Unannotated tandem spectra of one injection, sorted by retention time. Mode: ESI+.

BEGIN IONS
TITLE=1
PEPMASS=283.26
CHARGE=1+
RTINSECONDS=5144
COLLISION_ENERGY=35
90.94 66
94.95 38
97.01 37
109.63 59
111.14 35
115.02 35
120.97 97
122.80 76
135.02 40
141.27 34
143.16 37
149.18 82
165.17 94
168.90 41
180.77 34
182.98 46
191.03 91
192.89 51
195.13 105
213.01 42
224.96 165
227.10 34
229.42 69
236.97 79
242.16 35
247.26 300
265.19 999
266.02 72
END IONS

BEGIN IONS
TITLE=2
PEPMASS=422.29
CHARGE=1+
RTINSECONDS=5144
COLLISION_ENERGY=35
201.26 249
217.24 87
253.40 336
259.49 135
265.14 162
266.14 163
279.48 144
301.36 202
325.03 496
337.32 999
355.59 133
386.84 497
404.28 326
END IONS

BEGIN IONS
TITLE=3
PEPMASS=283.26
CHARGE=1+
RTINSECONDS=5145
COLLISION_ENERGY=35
94.97 57
96.49 23
100.92 41
122.94 40
128.95 33
135.07 116
138.93 56
141.02 26
155.08 46
156.94 28
164.99 57
167.18 33
177.16 101
183.16 36
192.80 22
199.01 53
213.02 63
223.13 28
225.19 63
229.43 20
237.12 62
239.53 37
241.11 24
247.35 220
253.16 46
265.18 999
265.89 67
266.57 25
END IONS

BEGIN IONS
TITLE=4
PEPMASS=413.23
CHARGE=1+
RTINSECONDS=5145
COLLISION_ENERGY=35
157.03 184
178.16 85
192.05 50
205.99 36
211.06 77
226.91 41
228.94 140
235.11 50
241.11 140
264.96 72
269.31 80
275.55 98
278.00 45
279.34 212
281.40 81
301.31 298
319.29 304
325.12 138
367.37 162
392.30 84
395.30 999
END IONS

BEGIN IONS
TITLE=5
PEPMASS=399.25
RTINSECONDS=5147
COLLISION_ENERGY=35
179.24 51
195.15 70
197.03 62
199.17 250
213.12 113
220.33 51
227.13 98
227.86 107
233.56 116
254.22 162
255.21 253
269.48 59
277.65 76
283.27 30
283.98 43
285.29 247
297.42 291
303.21 117
311.26 51
325.25 43
328.75 32
363.36 141
381.27 999
382.34 27
END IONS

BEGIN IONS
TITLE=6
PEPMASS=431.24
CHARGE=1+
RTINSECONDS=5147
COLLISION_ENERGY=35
143.00 97
192.09 304
197.11 250
199.12 78
217.07 332
227.04 220
246.88 89
259.16 107
262.10 112
263.31 84
268.34 89
273.29 79
283.39 417
286.98 119
294.17 135
299.32 157
301.15 290
311.48 338
321.29 505
327.94 182
331.30 117
343.33 410
359.34 79
385.30 101
390.08 130
397.30 485
403.18 135
413.33 999
END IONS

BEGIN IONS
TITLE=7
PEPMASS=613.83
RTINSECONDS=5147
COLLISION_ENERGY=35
166.81 362
297.24 742
314.09 979
397.49 325
399.21 446
568.28 236
577.42 652
578.26 236
596.48 999
END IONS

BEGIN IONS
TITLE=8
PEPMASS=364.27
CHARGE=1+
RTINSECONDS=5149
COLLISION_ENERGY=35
104.97 59
125.04 90
139.08 150
146.78 201
153.14 65
169.09 121
181.31 75
189.50 236
195.15 127
201.09 188
203.89 136
205.15 114
225.31 345
241.44 144
259.16 72
276.17 82
278.91 85
305.11 58
313.36 343
314.86 107
320.59 81
322.84 140
329.13 198
333.14 64
336.11 68
346.29 999
347.39 256
348.20 78
END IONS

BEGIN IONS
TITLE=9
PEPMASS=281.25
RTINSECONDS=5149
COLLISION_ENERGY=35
108.80 48
113.10 35
120.89 40
135.21 35
140.91 36
142.88 25
148.93 51
151.32 34
163.11 90
169.17 72
183.19 51
189.03 41
196.85 49
198.78 35
199.42 71
205.19 44
207.09 41
209.31 28
223.02 134
235.27 39
239.30 109
242.35 44
245.28 771
250.14 129
253.49 31
263.23 999
264.79 59
266.28 76
END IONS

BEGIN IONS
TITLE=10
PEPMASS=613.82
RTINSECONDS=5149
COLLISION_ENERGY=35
210.34 187
278.07 333
324.00 394
515.69 187
539.14 437
566.86 480
568.80 877
576.16 357
595.54 444
596.31 999
END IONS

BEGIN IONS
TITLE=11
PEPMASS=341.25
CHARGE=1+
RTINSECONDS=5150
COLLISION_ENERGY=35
121.03 40
135.07 60
247.27 119
267.24 39
305.30 46
323.27 999
END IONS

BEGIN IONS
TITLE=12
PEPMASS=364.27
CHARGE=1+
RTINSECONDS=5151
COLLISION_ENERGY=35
107.10 85
121.30 253
132.12 111
146.87 246
181.10 141
182.91 313
191.25 270
203.06 78
210.10 332
211.08 190
215.00 99
220.96 417
222.15 212
233.53 238
254.87 78
278.09 678
279.20 99
288.13 203
297.46 71
304.38 78
315.34 247
318.04 148
328.87 463
333.44 99
346.26 999
347.21 346
END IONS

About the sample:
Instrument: LTQ-FT (Thermo Fisher Scientific)
Run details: blank or medium control
Project: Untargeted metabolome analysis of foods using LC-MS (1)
